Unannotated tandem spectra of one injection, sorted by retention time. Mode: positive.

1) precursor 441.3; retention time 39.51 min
'441.3' '100'
'377.3' '63'
'210.1' '44'
'441.4' '42'
'355.3' '33'
'441.3' '31'
'441.5' '31'
'376.3' '28'
'439.3' '27'
'140.6' '24'
'438.3' '24'
'439.2' '22'
'239.1' '21'
'339.3' '21'
'346.3' '21'
'375.6' '20'
'438.3' '20'
'441.5' '16'
'436.0' '15'
'439.3' '11'
'438.8' '8'
'353.6' '4'

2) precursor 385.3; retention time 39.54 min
'385.3' '100'
'383.3' '45'
'322.1' '22'
'284.2' '21'
'185.1' '20'
'327.2' '19'
'368.2' '19'
'228.2' '18'
'327.1' '18'
'385.2' '17'
'382.3' '17'
'383.3' '17'
'207.7' '16'
'180.2' '16'
'385.4' '16'
'273.0' '15'
'240.2' '15'
'214.7' '13'
'343.2' '11'
'193.2' '9'
'385.2' '4'

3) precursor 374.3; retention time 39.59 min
'374.3' '100'
'374.2' '32'
'374.3' '32'
'372.2' '28'
'117.1' '25'
'248.4' '24'
'301.0' '24'
'309.2' '24'
'333.2' '22'
'372.3' '21'
'307.3' '21'
'333.5' '18'
'371.2' '18'
'371.2' '17'
'372.1' '17'
'261.6' '16'
'374.2' '14'
'374.6' '10'
'134.8' '3'
'206.9' '3'
'209.5' '3'

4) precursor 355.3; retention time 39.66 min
'355.3' '100'
'263.2' '74'
'183.1' '43'
'264.3' '39'
'353.3' '34'
'335.3' '34'
'245.2' '31'
'184.1' '29'
'209.2' '28'
'90.0' '28'
'245.6' '28'
'296.0' '27'
'332.3' '27'
'355.1' '26'
'355.3' '26'
'198.2' '26'
'253.1' '23'
'336.3' '23'
'194.2' '21'
'263.1' '20'
'270.0' '18'
'282.2' '17'
'153.2' '17'
'263.7' '15'
'298.3' '13'
'271.6' '10'
'144.4' '4'
'275.3' '4'

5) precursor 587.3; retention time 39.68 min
'587.3' '100'
'587.4' '81'
'587.4' '51'
'383.3' '37'
'458.3' '32'
'223.0' '28'
'549.3' '25'
'384.3' '24'
'392.4' '21'
'457.4' '21'
'569.3' '21'
'302.1' '20'
'147.0' '20'
'529.3' '20'
'209.2' '19'
'268.3' '19'
'428.3' '19'
'251.2' '18'
'155.1' '18'
'571.5' '18'
'570.3' '18'
'239.5' '17'
'457.3' '17'
'568.4' '17'
'571.3' '17'
'587.6' '17'
'501.3' '17'
'569.4' '16'
'575.0' '16'
'248.2' '15'
'523.3' '15'
'471.8' '14'
'530.3' '14'
'585.4' '14'
'527.6' '13'
'585.4' '13'

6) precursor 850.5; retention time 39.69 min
'147.0' '100'
'850.6' '69'
'671.5' '55'
'850.5' '44'
'621.5' '42'
'847.6' '40'
'780.5' '39'
'804.5' '37'
'783.6' '33'
'806.6' '32'
'847.6' '32'
'209.6' '31'
'184.1' '30'
'673.5' '29'
'793.1' '27'
'821.5' '27'
'414.7' '27'
'218.0' '26'
'623.5' '26'
'163.1' '25'
'444.4' '25'
'599.5' '25'
'804.6' '25'
'843.6' '25'
'597.5' '25'
'626.6' '25'
'772.2' '24'
'120.6' '24'
'596.3' '24'
'601.5' '24'
'795.5' '24'
'808.1' '24'
'549.5' '23'
'630.6' '23'
'782.6' '23'
'721.5' '23'

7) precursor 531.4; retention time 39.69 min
'529.4' '100'
'531.4' '94'
'531.4' '65'
'528.4' '53'
'262.3' '48'
'432.3' '47'
'224.1' '45'
'389.3' '41'
'282.1' '32'
'72.9' '30'
'448.6' '30'
'464.0' '29'
'529.3' '28'
'493.2' '28'
'307.2' '26'
'488.5' '25'
'246.1' '22'
'517.3' '20'
'531.6' '19'
'161.6' '17'
'431.3' '14'
'460.3' '11'
'518.6' '10'
'349.9' '9'
'531.5' '9'
'427.8' '5'

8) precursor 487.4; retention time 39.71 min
'487.4' '100'
'182.3' '28'
'487.4' '28'
'485.3' '26'
'274.2' '24'
'372.2' '24'
'447.3' '23'
'484.3' '23'
'177.0' '21'
'312.5' '21'
'470.5' '21'
'397.7' '20'
'485.3' '19'
'485.1' '19'
'445.2' '18'
'485.4' '18'
'57.0' '17'
'349.3' '15'
'429.3' '13'
'483.4' '9'
'483.7' '8'

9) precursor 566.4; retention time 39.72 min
'184.1' '100'
'566.4' '44'
'496.9' '33'
'563.4' '33'
'251.0' '32'
'435.3' '31'
'552.2' '30'
'564.3' '30'
'432.2' '29'
'185.1' '28'
'566.5' '28'
'184.1' '27'
'63.7' '26'
'417.2' '26'
'548.4' '26'
'93.2' '25'
'149.1' '23'
'563.4' '21'
'226.9' '20'
'531.2' '20'
'547.4' '20'
'427.3' '19'
'564.4' '19'
'546.5' '18'
'550.5' '18'
'265.3' '17'
'563.5' '17'
'564.5' '17'
'566.5' '16'
'102.7' '14'
'184.3' '14'
'436.3' '14'
'223.1' '11'
'437.5' '8'
'185.8' '6'
'93.0' '4'

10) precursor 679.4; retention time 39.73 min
'679.4' '100'
'677.4' '47'
'679.5' '24'
'184.1' '21'
'679.6' '15'
'353.1' '13'
'74.8' '13'
'662.4' '13'
'209.0' '12'
'485.0' '12'
'589.6' '12'
'471.4' '11'
'455.2' '11'
'120.5' '11'
'185.1' '11'
'393.2' '10'
'383.3' '10'
'545.3' '10'
'548.3' '10'
'631.4' '10'
'675.4' '10'
'633.0' '9'
'677.5' '9'
'346.3' '9'
'450.4' '9'
'489.3' '9'
'499.4' '8'
'588.3' '8'
'643.9' '8'
'675.5' '8'
'658.0' '8'
'666.3' '8'
'131.9' '8'
'270.7' '8'
'666.5' '8'
'676.4' '8'

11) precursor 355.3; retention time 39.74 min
'355.3' '100'
'152.2' '55'
'141.1' '46'
'336.3' '45'
'353.3' '43'
'355.2' '42'
'276.2' '39'
'95.1' '38'
'128.1' '37'
'185.1' '37'
'215.1' '35'
'90.4' '33'
'187.1' '32'
'295.1' '31'
'313.2' '29'
'187.4' '26'
'353.3' '26'
'303.7' '26'
'331.3' '26'
'332.3' '25'
'59.6' '24'
'173.6' '23'
'343.2' '21'
'173.0' '15'
'302.4' '14'
'184.1' '11'
'209.6' '5'
'267.1' '5'

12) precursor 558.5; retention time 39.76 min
'558.5' '100'
'555.4' '20'
'555.9' '15'
'389.2' '13'
'555.0' '13'
'556.4' '13'
'263.1' '12'
'513.3' '12'
'298.4' '11'
'538.4' '11'
'529.8' '10'
'383.8' '10'
'499.3' '10'
'545.2' '10'
'357.2' '9'
'104.1' '9'
'385.3' '9'
'269.1' '9'
'454.3' '9'
'541.1' '9'
'558.4' '8'
'426.1' '8'
'543.4' '8'
'126.4' '7'
'447.4' '7'
'497.2' '7'
'531.7' '6'
'502.6' '5'
'558.1' '5'
'267.6' '5'
'125.8' '5'
'558.6' '4'

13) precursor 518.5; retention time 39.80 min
'518.4' '100'
'331.5' '61'
'455.2' '59'
'85.2' '56'
'131.1' '54'
'509.4' '54'
'516.4' '53'
'141.1' '52'
'416.0' '49'
'483.3' '48'
'518.4' '47'
'516.4' '45'
'389.3' '42'
'494.2' '42'
'518.5' '42'
'386.3' '41'
'515.3' '41'
'518.3' '41'
'167.8' '40'
'262.3' '40'
'174.9' '38'
'250.3' '35'
'518.3' '34'
'265.6' '32'
'299.1' '29'
'159.1' '28'
'185.5' '28'
'481.3' '28'
'461.1' '27'
'375.9' '26'
'515.4' '24'
'515.7' '21'
'516.3' '20'
'516.7' '18'
'404.4' '13'
'57.3' '7'

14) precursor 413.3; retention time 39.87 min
'413.3' '100'
'411.3' '57'
'411.3' '38'
'413.4' '36'
'413.2' '33'
'343.3' '31'
'125.6' '31'
'354.2' '29'
'353.2' '28'
'189.0' '27'
'355.2' '27'
'212.1' '26'
'238.9' '24'
'402.0' '23'
'399.3' '22'
'413.2' '22'
'395.3' '21'
'353.9' '18'
'354.4' '13'
'175.8' '4'

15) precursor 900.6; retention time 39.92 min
'898.6' '100'
'717.5' '94'
'897.6' '66'
'147.0' '61'
'648.5' '58'
'135.1' '57'
'900.5' '50'
'832.6' '46'
'900.6' '46'
'718.5' '44'
'647.5' '43'
'773.5' '40'
'835.5' '40'
'206.0' '39'
'790.0' '39'
'198.1' '38'
'112.1' '35'
'737.4' '35'
'260.0' '35'
'553.2' '34'
'828.7' '34'
'625.5' '33'
'625.6' '33'
'163.6' '31'
'803.6' '31'
'696.6' '30'
'828.6' '29'
'184.1' '28'
'573.4' '28'
'602.5' '28'
'762.5' '28'
'866.6' '28'
'805.6' '28'
'176.1' '27'
'668.3' '27'
'831.6' '27'

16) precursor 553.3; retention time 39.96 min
'553.3' '100'
'550.6' '44'
'258.8' '17'
'314.1' '17'
'210.9' '15'
'529.1' '15'
'435.1' '14'
'184.1' '13'
'553.5' '13'
'551.6' '13'
'551.7' '13'
'551.3' '13'
'551.4' '13'
'149.0' '12'
'409.3' '12'
'550.3' '12'
'551.4' '11'
'286.1' '11'
'377.3' '11'
'311.1' '11'
'538.4' '11'
'96.7' '10'
'420.2' '9'
'151.0' '9'
'499.5' '9'
'482.4' '8'
'551.5' '8'
'553.6' '7'
'264.7' '5'
'385.4' '5'
'326.2' '5'
'549.2' '4'

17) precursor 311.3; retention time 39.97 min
'311.2' '100'
'311.3' '94'
'155.8' '85'
'294.2' '82'
'184.1' '75'
'249.3' '71'
'309.3' '69'
'311.3' '66'
'117.1' '62'
'125.1' '58'
'129.9' '58'
'309.1' '58'
'309.2' '58'
'266.3' '54'
'295.2' '52'
'191.2' '51'
'229.3' '51'
'308.3' '48'
'286.1' '46'
'115.8' '45'
'215.0' '32'
'295.7' '9'

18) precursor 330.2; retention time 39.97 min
'330.3' '100'
'313.2' '48'
'147.9' '36'
'270.2' '36'
'117.1' '34'
'131.1' '33'
'219.1' '33'
'133.1' '32'
'187.2' '31'
'284.2' '31'
'153.1' '30'
'173.4' '30'
'201.2' '30'
'249.2' '28'
'260.2' '28'
'91.1' '27'
'160.1' '26'
'255.8' '26'
'313.3' '26'
'52.7' '25'
'181.1' '25'
'242.2' '25'
'95.1' '24'
'206.2' '24'
'226.2' '24'
'145.1' '23'
'92.5' '23'
'160.1' '23'
'241.2' '23'
'330.5' '21'
'163.1' '21'
'247.2' '21'
'264.1' '21'
'284.3' '21'
'215.2' '19'
'180.0' '17'

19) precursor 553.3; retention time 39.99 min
'553.2' '100'
'550.6' '50'
'392.3' '29'
'551.3' '29'
'298.4' '27'
'419.2' '23'
'101.1' '21'
'142.9' '20'
'390.5' '20'
'533.5' '20'
'550.4' '19'
'553.3' '19'
'269.7' '18'
'551.6' '17'
'535.3' '17'
'311.3' '15'
'553.4' '15'
'553.6' '14'
'330.2' '14'
'420.2' '14'
'86.4' '13'
'224.2' '12'
'553.5' '11'
'419.2' '10'
'353.5' '9'
'313.0' '8'
'153.9' '8'
'468.8' '8'
'311.7' '7'
'539.4' '6'
'310.8' '4'
'56.0' '3'

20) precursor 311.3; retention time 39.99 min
'311.3' '100'
'309.1' '44'
'215.2' '40'
'96.0' '34'
'51.4' '30'
'278.2' '28'
'311.6' '25'
'245.6' '20'
'141.0' '10'
'238.9' '5'

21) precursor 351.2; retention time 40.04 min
'351.2' '100'
'335.3' '34'
'335.3' '33'
'317.3' '33'
'131.1' '32'
'181.1' '31'
'160.1' '30'
'349.3' '30'
'214.2' '29'
'180.5' '28'
'184.1' '28'
'275.2' '26'
'351.3' '23'
'122.1' '22'
'160.8' '22'
'307.3' '22'
'349.7' '22'
'51.9' '21'
'250.2' '20'
'349.2' '20'
'253.8' '18'
'279.2' '18'
'346.8' '15'
'254.5' '14'
'258.4' '12'
'267.9' '9'
'350.9' '7'
'345.4' '6'
'156.5' '4'

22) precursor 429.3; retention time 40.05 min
'429.3' '100'
'427.3' '77'
'427.2' '50'
'426.5' '46'
'196.8' '44'
'197.0' '42'
'157.7' '41'
'219.1' '40'
'381.1' '40'
'429.2' '40'
'429.3' '39'
'339.3' '36'
'378.9' '35'
'302.1' '30'
'412.3' '27'
'422.7' '22'
'148.3' '19'
'207.1' '19'
'353.9' '17'
'426.6' '13'
'425.0' '12'
'429.4' '12'
'429.6' '12'
'306.2' '5'

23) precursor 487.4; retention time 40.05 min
'487.4' '100'
'485.3' '42'
'485.3' '30'
'425.3' '27'
'487.3' '27'
'445.3' '27'
'204.5' '25'
'487.5' '25'
'67.4' '24'
'485.4' '24'
'485.4' '23'
'358.2' '22'
'485.2' '22'
'487.2' '22'
'335.2' '19'
'427.4' '19'
'484.4' '18'
'304.0' '16'
'95.7' '14'
'485.8' '10'
'127.1' '4'
'184.3' '4'
'362.0' '4'

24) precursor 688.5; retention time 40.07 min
'547.5' '100'
'686.5' '76'
'184.1' '58'
'549.5' '58'
'149.1' '54'
'309.3' '53'
'135.1' '51'
'97.1' '46'
'503.4' '44'
'139.1' '43'
'164.0' '43'
'311.2' '42'
'568.4' '41'
'219.2' '40'
'420.2' '38'
'686.4' '38'
'645.4' '37'
'363.2' '35'
'147.0' '34'
'545.4' '34'
'686.5' '34'
'354.2' '33'
'686.5' '33'
'645.4' '32'
'688.5' '32'
'608.5' '31'
'685.4' '31'
'238.2' '30'
'625.4' '30'
'359.1' '29'
'688.7' '29'
'237.2' '28'
'373.2' '28'
'688.5' '27'
'686.6' '26'
'688.6' '25'

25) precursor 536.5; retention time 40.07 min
'262.3' '100'
'518.5' '63'
'519.5' '59'
'522.5' '35'
'250.3' '33'
'500.5' '33'
'94.1' '29'
'262.3' '28'
'220.8' '26'
'263.3' '25'
'333.1' '24'
'479.4' '23'
'236.2' '23'
'393.3' '23'
'502.5' '23'
'249.0' '22'
'209.0' '22'
'210.0' '21'
'117.1' '21'
'159.0' '20'
'250.3' '20'
'256.3' '20'
'264.3' '20'
'533.3' '19'
'533.8' '19'
'498.3' '19'
'523.4' '19'
'534.2' '18'
'262.0' '18'
'479.9' '18'
'494.5' '18'
'437.3' '17'
'520.5' '17'
'265.1' '17'
'297.8' '16'
'346.2' '16'

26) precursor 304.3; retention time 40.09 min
'304.3' '100'
'212.2' '38'
'131.4' '24'
'183.0' '22'
'201.2' '21'
'289.1' '19'
'109.1' '18'
'150.2' '18'
'243.2' '18'
'179.2' '18'
'304.1' '18'
'192.5' '16'
'240.2' '16'
'299.2' '16'
'247.6' '16'
'101.1' '14'
'190.2' '14'
'304.4' '7'
'133.4' '3'

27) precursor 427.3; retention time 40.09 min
'427.3' '100'
'425.3' '42'
'264.2' '22'
'403.3' '22'
'171.0' '20'
'352.4' '19'
'424.4' '18'
'167.1' '15'
'167.1' '15'
'269.5' '15'
'427.4' '15'
'296.6' '13'
'398.4' '11'
'426.9' '9'
'425.8' '8'
'278.6' '7'
'427.0' '5'
'231.2' '5'
'338.7' '3'

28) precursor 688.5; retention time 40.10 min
'184.1' '100'
'688.5' '63'
'685.4' '61'
'549.5' '45'
'73.8' '38'
'547.5' '38'
'121.1' '36'
'350.2' '30'
'125.0' '30'
'80.4' '29'
'109.1' '29'
'153.1' '28'
'311.3' '28'
'195.1' '26'
'389.1' '25'
'395.3' '25'
'548.5' '25'
'313.3' '24'
'685.7' '24'
'686.5' '24'
'185.1' '24'
'361.2' '24'
'552.5' '23'
'69.3' '22'
'90.3' '22'
'192.1' '22'
'563.4' '22'
'480.3' '22'
'170.1' '21'
'293.2' '21'
'319.2' '21'
'686.0' '21'
'373.2' '21'
'151.6' '20'
'237.2' '20'
'319.6' '20'

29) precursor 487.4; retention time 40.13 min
'487.4' '100'
'445.3' '43'
'447.3' '39'
'197.1' '35'
'484.4' '34'
'305.6' '32'
'485.4' '31'
'487.2' '29'
'485.4' '28'
'484.3' '27'
'485.1' '24'
'373.2' '23'
'485.3' '23'
'320.2' '22'
'213.2' '21'
'191.2' '20'
'487.3' '20'
'444.0' '19'
'296.8' '18'
'474.3' '13'
'487.6' '8'
'63.8' '5'
'122.5' '5'
'169.0' '5'

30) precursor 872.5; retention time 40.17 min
'621.5' '100'
'804.6' '87'
'872.5' '79'
'746.5' '46'
'623.5' '42'
'805.6' '40'
'870.5' '40'
'744.5' '38'
'184.1' '34'
'147.0' '30'
'695.5' '29'
'313.3' '28'
'806.6' '27'
'745.5' '27'
'749.5' '27'
'600.5' '27'
'242.9' '26'
'622.5' '24'
'808.5' '24'
'869.5' '22'
'143.1' '21'
'125.0' '20'
'521.2' '20'
'201.2' '19'
'532.6' '19'
'618.7' '19'
'783.6' '19'
'748.5' '18'
'813.5' '18'
'819.5' '18'
'185.5' '17'
'733.3' '17'
'743.8' '17'
'752.5' '17'
'786.6' '17'
'809.5' '17'

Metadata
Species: Mus musculus
Instrument: maXis
Material: intestine
Data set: Autism MIA mouse model 20140808
Keywords: proteomics
